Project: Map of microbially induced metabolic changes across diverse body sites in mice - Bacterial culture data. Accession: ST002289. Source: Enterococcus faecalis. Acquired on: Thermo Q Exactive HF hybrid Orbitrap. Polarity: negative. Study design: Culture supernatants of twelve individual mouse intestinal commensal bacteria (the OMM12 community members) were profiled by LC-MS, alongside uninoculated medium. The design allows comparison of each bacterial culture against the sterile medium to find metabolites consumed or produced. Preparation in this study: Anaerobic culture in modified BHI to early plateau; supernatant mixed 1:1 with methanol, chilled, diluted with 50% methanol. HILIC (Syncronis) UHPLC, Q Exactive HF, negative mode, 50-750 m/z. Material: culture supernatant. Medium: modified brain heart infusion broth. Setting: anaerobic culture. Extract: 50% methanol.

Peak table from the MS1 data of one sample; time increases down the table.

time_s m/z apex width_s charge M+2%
399 256.901 3.3e4 4 - -
399 338.865 3.2e4 3 - -
399 92.920 2.8e4 4 - -
399 226.799 2.6e4 11 - -
399 172.940 1.0e5 3 - -
399 136.909 7.9e4 18 - -
399 304.831 7.8e4 3 - -
399 182.896 6.4e4 19 - -
399 244.876 6.1e4 2 - -
399 354.847 4.8e4 2 - -
399 356.844 4.7e4 2 - -
399 246.873 3.9e4 2 - -
399 102.937 2.9e4 16 - -
399 360.792 2.8e4 2 - -
399 414.803 2.3e4 2 - -
399 138.906 2.2e4 18 - -
399 430.776 1.8e4 2 - -
399 330.202 1.6e4 5 - -
399 178.903 1.4e4 5 - -
400 261.123 9.8e4 5 1 -
400 181.837 9.7e4 5 - -
400 294.802 7.1e4 14 - -
400 219.844 7.0e4 4 - -
400 120.927 6.6e4 18 - -
400 253.826 6.4e4 4 - -
400 292.805 5.4e4 14 - -
400 234.847 4.8e4 14 - -
400 236.844 4.5e4 14 - -
400 221.841 4.0e4 4 - -
400 183.834 3.5e4 5 - -
400 247.111 2.1e4 4 - -
400 218.816 1.8e4 4 - -
400 368.734 1.3e4 2 - -
400 176.888 1.3e4 15 - -
401 170.854 6.0e4 8 - -
401 462.643 5.7e4 9 - -
401 360.703 4.5e4 9 - -
401 274.791 4.1e4 10 - -
401 578.560 4.0e4 10 - -
401 390.708 2.4e4 9 - -
401 590.539 1.9e4 8 - -
401 184.831 1.9e4 8 - -
401 267.847 1.7e4 2 - -
401 316.721 1.5e4 6 - -
401 513.648 1.5e4 4 - -
401 92.932 1.4e4 10 - -
401 437.719 1.4e4 3 - -
401 550.552 1.4e4 7 - -
401 694.476 1.4e4 8 - -
401 495.678 1.2e4 2 - -
401 458.649 7.7e4 9 - -
401 388.710 6.9e4 10 - -
401 516.607 4.8e4 10 - -
401 476.619 4.3e4 8 - -
401 166.834 4.2e4 5 - -
401 536.575 2.6e4 9 - -
401 166.836 2.6e4 7 - -
401 304.741 2.1e4 8 - -
401 218.800 2.0e4 9 - -
401 538.572 2.0e4 2 - -
401 336.713 1.8e4 5 - -
401 180.859 1.8e4 8 - -
401 265.850 1.7e4 4 - -
401 120.928 1.7e4 7 - -
401 492.593 1.4e4 5 - -
401 178.858 1.4e4 4 - -
401 199.857 1.3e4 5 - -
401 480.614 1.3e4 5 - -
401 439.716 1.2e4 3 - -
402 444.672 7.7e4 10 - -
402 502.630 5.7e4 10 - -
402 203.798 4.0e4 8 - -
402 464.640 2.8e4 8 - -
402 356.709 2.7e4 8 - -
402 242.789 2.5e4 8 - -
402 522.598 2.3e4 10 - -
402 102.937 2.1e4 5 - -
402 636.518 2.1e4 3 - -
402 414.667 1.9e4 8 - -
402 164.874 1.8e4 6 - -
402 553.905 1.3e4 10 - -
402 199.856 1.3e4 4 - -
402 205.886 1.2e4 3 - -
402 608.510 1.2e4 5 - -
402 572.568 1.2e4 8 - -
402 203.889 1.1e4 3 - -
402 244.786 1.1e4 5 - -
402 330.752 1.1e5 9 - -
402 340.735 1.1e5 8 - -
402 322.072 1.1e5 14 - -
402 300.747 9.8e4 8 - -
402 228.812 9.1e4 9 - -
402 378.033 9.1e4 12 1 63
402 518.604 7.6e4 10 - -
402 214.835 7.0e4 10 - -
402 302.744 6.6e4 8 - -
402 358.706 6.3e4 8 - -
402 446.669 5.9e4 10 - -
402 382.719 5.8e4 10 - -
402 576.563 5.8e4 9 - -
402 504.627 5.5e4 10 - -
402 398.693 5.0e4 9 - -
402 416.664 4.8e4 8 - -
402 474.622 4.3e4 7 - -
402 437.988 4.1e4 11 - -
402 534.578 3.6e4 9 - -
402 592.537 3.3e4 7 - -
402 220.797 3.0e4 8 - -
402 532.581 2.8e4 7 - -
402 506.624 2.8e4 10 - -
402 478.617 2.8e4 9 - -
402 456.652 2.8e4 9 - -
402 448.666 2.6e4 9 - -
402 634.521 2.4e4 9 - -
402 348.723 2.1e4 7 - -
402 182.834 2.1e4 4 - -
402 497.675 1.5e4 4 - -
402 199.752 1.5e4 5 - -
402 203.843 1.3e4 7 - -
402 374.679 1.2e4 3 - -
402 556.594 1.2e4 7 - -
402 650.495 1.1e4 7 - -
403 460.646 8.3e4 9 - -
403 404.684 6.4e4 8 - -
403 209.833 6.1e4 8 - -
403 298.750 5.8e4 8 - -
403 418.661 4.6e4 8 - -
403 112.897 4.5e4 10 - -
403 136.861 4.1e4 8 - -
403 560.589 3.9e4 10 - -
403 562.586 3.3e4 9 - -
403 332.749 2.7e4 5 - -
403 594.534 2.6e4 9 - -
403 420.658 2.3e4 5 - -
403 164.796 2.3e4 8 - -
403 362.700 2.2e4 8 - -
403 211.873 2.1e4 9 - -
403 406.681 2.0e4 10 - -
403 498.636 2.0e4 9 - -
403 336.168 1.9e4 11 - -
403 138.859 1.8e4 8 - -
403 497.944 1.6e4 11 - -
403 382.027 1.6e4 10 - -
403 453.962 1.4e4 9 - -
403 524.595 1.4e4 7 - -
403 394.007 1.3e4 9 - -
403 223.899 1.3e4 12 - -
403 213.870 1.2e4 5 - -
404 112.896 1.0e5 9 - -
404 288.767 1.0e5 9 - -
404 442.675 7.6e4 10 - -
404 346.726 7.1e4 8 - -
404 520.601 5.4e4 9 - -
404 500.633 5.3e4 9 - -
404 435.991 4.3e4 12 - -
404 221.902 4.2e4 9 - -
404 440.678 3.5e4 9 - -
404 574.565 3.4e4 10 - -
404 580.557 3.3e4 8 - -
404 163.846 2.9e4 7 - -
404 495.947 2.6e4 11 - -
404 240.792 2.3e4 10 - -
404 200.047 2.3e4 5 - -
404 472.625 2.1e4 6 - -
404 564.583 2.0e4 10 - -
404 493.950 1.9e4 11 - -
404 290.765 1.8e4 8 - -
404 164.875 1.5e4 9 - -
404 652.492 1.5e4 4 - -
404 159.844 1.5e4 9 - -
404 638.515 1.4e4 6 - -
404 177.912 1.4e4 4 - -
404 582.554 1.2e4 7 - -
404 80.975 1.1e5 8 - -
404 92.944 9.9e4 9 - -
404 224.026 2.4e4 6 - -
404 326.909 1.6e4 4 - -
404 92.922 1.5e4 12 - -
405 222.029 7.3e4 6 - -
405 147.044 2.2e4 6 - -
405 248.032 1.8e4 9 - -
405 68.014 1.4e4 10 - -
405 356.755 1.2e4 10 - -
405 160.825 1.1e4 8 - -
405 92.911 1.1e5 7 - -
405 94.942 6.6e4 7 - -
405 289.943 5.3e4 5 - -
405 156.877 4.3e4 10 - -
405 82.972 3.9e4 12 - -
405 299.972 2.6e4 6 - -
405 185.844 2.5e4 3 - -
405 217.864 1.9e4 5 - -
405 222.100 1.9e4 6 - -
405 290.016 1.6e4 7 - -
405 92.935 1.6e4 4 - -
405 310.000 1.3e4 5 - -
406 160.880 5.4e4 9 - -
406 162.877 5.1e4 9 - -
406 291.940 4.4e4 6 - -
406 352.761 3.9e4 12 - -
406 105.989 3.7e4 5 - -
406 350.763 3.2e4 12 - -
406 215.867 3.2e4 5 - -
406 321.078 3.0e4 12 - -
406 396.742 2.6e4 11 - -
406 412.716 2.6e4 12 - -
406 354.758 2.5e4 13 - -
406 558.591 2.4e4 10 - -
406 230.809 2.0e4 10 - -
406 286.139 1.9e4 4 - -
406 324.912 1.8e4 4 - -
406 321.074 1.6e4 16 - -
406 596.530 1.6e4 9 - -
406 451.965 1.5e4 10 - -
406 614.270 1.3e4 12 - -
406 358.003 1.2e4 7 - -
407 183.847 5.0e4 4 - -
407 300.045 3.6e4 7 - -
407 204.042 2.4e4 6 - -
407 102.948 2.4e4 4 - -
407 489.270 2.0e4 9 - -
407 540.254 1.7e4 5 - -
407 439.985 1.5e4 12 - -
407 338.710 1.1e4 8 - -
407 279.108 7.1e4 5 1 -
407 84.009 2.7e4 11 - -
407 282.822 2.5e4 8 - -
407 633.323 2.0e4 11 1 -
407 340.781 2.0e4 8 - -
407 408.722 1.6e4 12 - -
408 222.867 6.2e4 15 - -
408 338.784 5.9e4 11 - -
408 334.790 5.8e4 12 - -
408 410.719 2.5e4 9 - -
408 454.701 2.4e4 9 - -
408 94.907 2.3e4 8 - -
408 468.677 2.1e4 10 - -
408 356.181 1.4e4 13 - -
408 415.200 1.4e4 18 - -
408 525.246 1.3e4 6 - -
408 472.671 1.2e4 8 - -
408 517.184 1.2e4 11 - -
409 280.825 1.0e5 11 - -
409 336.787 7.8e4 13 - -
409 296.799 4.0e4 9 - -
409 452.704 2.6e4 9 - -
409 470.674 1.9e4 12 - -
409 392.748 1.6e4 11 - -
409 237.100 1.4e4 4 - -
409 92.920 1.4e4 9 - -
409 393.189 1.1e4 3 - -
409 162.912 1.0e5 13 - -
409 330.202 4.7e4 6 1 -
409 453.192 4.5e4 4 - -
409 366.178 2.8e4 4 - -
409 360.792 2.4e4 8 - -
409 257.077 2.1e4 4 - -
409 292.924 1.8e4 3 - -
409 164.909 1.8e4 9 - -
409 357.213 1.8e4 4 - -
409 290.927 1.7e4 3 - -
409 364.786 1.6e4 7 - -
409 462.732 1.4e4 6 - -
409 422.745 1.2e4 8 - -
409 450.706 1.2e4 9 - -
410 417.216 8.5e4 5 1 -
410 556.311 8.4e4 12 1 -
410 302.834 6.6e4 9 - -
410 344.818 5.3e4 8 - -
410 394.745 3.6e4 11 - -
410 348.812 3.3e4 8 - -
410 362.789 2.9e4 8 - -
410 306.828 2.1e4 9 - -
410 402.777 2.0e4 6 - -
410 428.779 1.7e4 6 - -
410 455.189 1.6e4 3 - -
410 416.800 1.4e4 8 - -
410 456.698 1.3e4 9 - -
410 480.703 1.2e4 4 - -
410 398.739 1.2e4 10 - -
410 488.735 1.2e4 7 - -
410 446.020 1.2e4 7 - -
410 418.751 1.2e4 5 - -
410 168.875 1.1e4 6 - -
410 128.877 9.6e4 9 - -
410 257.956 8.8e4 3 - -
410 312.863 8.0e4 8 - -
410 419.205 7.2e4 5 1 34
410 346.815 6.4e4 8 - -
410 354.847 6.3e4 8 - -
410 290.854 5.8e4 9 - -
410 356.844 5.6e4 8 - -
410 499.145 3.5e4 4 - -
410 232.896 3.0e4 10 - -
410 404.774 2.8e4 8 - -
410 414.803 2.6e4 8 - -
410 372.818 2.6e4 8 - -
410 119.946 2.4e4 14 - -
410 358.841 2.4e4 7 - -
410 412.806 2.3e4 8 - -
410 174.864 2.1e4 9 - -
410 235.108 2.1e4 6 - -
410 440.805 2.1e4 8 - -
410 420.748 2.0e4 9 - -
410 430.776 1.8e4 8 - -
410 406.771 1.5e4 6 - -
410 501.142 1.4e4 5 - -
410 130.874 1.4e4 11 - -
410 464.729 1.2e4 6 - -
411 441.186 9.1e4 5 1 32
411 146.982 7.0e4 10 - -
411 529.283 5.8e4 3 - -
411 370.821 3.1e4 8 - -
411 190.042 2.0e4 5 - -
411 472.761 1.5e4 8 - -
411 74.962 1.4e4 16 - -
411 498.764 1.3e4 5 - -
411 320.805 1.1e4 8 - -
412 113.007 1.1e5 10 - -
412 265.987 1.1e5 7 1 27
412 188.045 6.0e4 5 - -
412 293.149 5.7e4 7 1 -
412 364.197 5.3e4 3 - -
412 310.149 3.1e4 2 - -
412 157.870 2.9e4 3 - -
412 509.174 2.0e4 6 - -
412 170.079 2.0e4 3 - -
412 318.119 1.5e4 3 - -
412 89.040 1.2e4 26 - -
412 141.967 1.2e4 11 - -
412 104.973 1.2e4 11 - -
412 225.060 1.1e5 11 - -
412 451.215 8.3e4 5 1 -
412 283.162 8.0e4 3 - -
412 380.850 4.2e4 8 - -
412 586.239 3.6e4 7 1 27
412 242.100 2.7e4 3 - -
412 300.883 2.6e4 7 - -
412 148.979 2.2e4 10 - -
412 323.134 2.0e4 3 - -
412 179.055 2.0e4 15 - -
412 519.202 1.9e4 6 - -
412 480.793 1.5e4 8 - -
412 328.837 1.3e4 8 - -
413 112.963 7.2e4 9 - -
413 366.873 7.1e4 8 - -
413 314.860 5.1e4 9 - -
413 286.176 4.7e4 9 1 -
413 382.847 3.4e4 7 - -
413 422.834 3.3e4 7 - -
413 450.834 2.3e4 6 - -
413 456.049 2.1e4 9 - -
413 482.790 1.8e4 7 - -
413 150.055 1.8e4 23 - -
413 104.961 1.7e4 17 - -
413 508.792 1.6e4 5 - -
413 506.795 1.4e4 6 - -
413 654.226 1.3e4 6 - -
413 396.824 1.1e4 5 - -
414 388.062 4.7e4 12 1 45
414 424.831 2.7e4 8 - -
414 186.917 1.8e4 13 - -
414 438.808 1.7e4 9 - -
414 490.821 1.6e4 6 - -
414 530.287 1.3e4 10 - -
414 518.821 1.3e4 5 - -
414 112.977 1.3e4 5 - -
414 426.828 1.1e4 7 - -
414 254.904 9.9e4 9 - -
414 432.863 5.4e4 7 - -
414 434.860 3.8e4 7 - -
414 324.888 3.8e4 8 - -
414 448.837 3.2e4 7 - -
414 500.850 2.7e4 7 - -
414 392.876 2.7e4 7 - -
414 256.901 2.5e4 10 - -
414 516.824 2.0e4 6 - -
414 502.847 2.0e4 6 - -
414 568.837 1.9e4 5 - -
414 92.920 1.9e4 18 - -
414 492.819 1.7e4 6 - -
414 338.865 1.7e4 9 - -
414 229.155 1.7e4 13 - -
414 324.019 1.5e4 9 - -
414 406.852 1.5e4 7 - -
414 570.834 1.2e4 5 - -
414 586.809 1.2e4 3 - -
414 452.847 1.1e4 11 - -
414 584.811 1.1e4 5 - -
414 514.268 1.1e4 4 - -
414 368.032 1.1e4 10 - -
414 282.956 1.1e4 6 - -
415 390.879 7.9e4 8 - -
415 248.886 3.4e4 10 - -
415 384.860 2.8e4 9 - -
415 296.064 2.6e4 9 - -
415 180.066 2.4e4 6 - -
415 460.863 2.1e4 8 - -
415 112.995 1.5e4 5 - -
415 528.850 1.3e4 7 - -
